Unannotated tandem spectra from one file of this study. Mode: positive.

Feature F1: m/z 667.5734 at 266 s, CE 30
Major: 59.0610

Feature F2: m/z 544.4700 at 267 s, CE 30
Major: 59.0610

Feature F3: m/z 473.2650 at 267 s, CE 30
Major: 59.0610

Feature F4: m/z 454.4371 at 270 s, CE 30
Major: 59.0610

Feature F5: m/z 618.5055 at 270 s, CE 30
Minor: 321.2397
Major: 320.2554 / 618.5056

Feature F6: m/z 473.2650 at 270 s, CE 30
Major: 59.0610

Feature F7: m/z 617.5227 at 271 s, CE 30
Minor: 229.8603 / 336.2501 / 338.2665
Major: 617.5227

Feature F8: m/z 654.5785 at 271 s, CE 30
Minor: 109.1014 / 172.1328 / 280.2632
Major: 59.0610

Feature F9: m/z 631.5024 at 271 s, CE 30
Minor: 81.0190 / 222.1098 / 336.2504
Major: 194.1150 / 206.1150 / 220.1305 / 236.1253 / 318.2398 / 334.2345 / 631.5012

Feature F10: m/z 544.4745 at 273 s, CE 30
Major: 59.0610

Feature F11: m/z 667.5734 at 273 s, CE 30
Major: 59.0611

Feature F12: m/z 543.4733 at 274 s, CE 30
Major: 59.0610

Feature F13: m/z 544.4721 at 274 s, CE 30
Major: 59.0610

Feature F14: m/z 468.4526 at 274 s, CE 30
Major: 59.0610

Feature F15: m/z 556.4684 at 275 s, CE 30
Major: 59.0610

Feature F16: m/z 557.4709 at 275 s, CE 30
Minor: 60.0643 / 102.9967 / 205.0584 / 256.2638 / 284.2942 / 521.2565
Major: 59.0610

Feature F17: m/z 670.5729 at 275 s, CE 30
Major: 59.0610

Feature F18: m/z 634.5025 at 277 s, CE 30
Minor: 59.0610 / 150.0889 / 220.1305 / 336.2502 / 504.3660 / 616.4902
Major: 194.1149 / 320.2554 / 518.3810 / 634.5015

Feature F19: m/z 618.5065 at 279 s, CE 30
Minor: 59.0608 / 66.9260 / 207.9598 / 320.2336 / 321.2400
Major: 320.2554 / 618.5057

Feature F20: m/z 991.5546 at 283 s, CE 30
Major: 507.2718

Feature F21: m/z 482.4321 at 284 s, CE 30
Major: 59.0610

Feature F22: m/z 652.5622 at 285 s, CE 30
Major: 59.0610

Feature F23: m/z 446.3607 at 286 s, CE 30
Minor: 190.1591 / 191.1623 / 207.1855 / 208.1890
Major: 302.2449 / 446.3604

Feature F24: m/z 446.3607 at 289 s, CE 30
Minor: 207.1861
Major: 302.2450 / 446.3603

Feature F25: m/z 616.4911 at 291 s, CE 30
Minor: 154.1188 / 319.2238 / 320.2333 / 320.2771 / 334.2346
Major: 320.2554 / 616.4905

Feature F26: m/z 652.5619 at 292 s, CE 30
Major: 59.0610

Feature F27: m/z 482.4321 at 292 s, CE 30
Major: 59.0610

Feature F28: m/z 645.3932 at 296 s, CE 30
Major: 59.0611

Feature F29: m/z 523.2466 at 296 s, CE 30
Minor: 104.0851 / 166.1698 / 273.3421 / 457.1521 / 501.8683
Major: 523.2455

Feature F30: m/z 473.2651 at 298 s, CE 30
Major: 59.0610
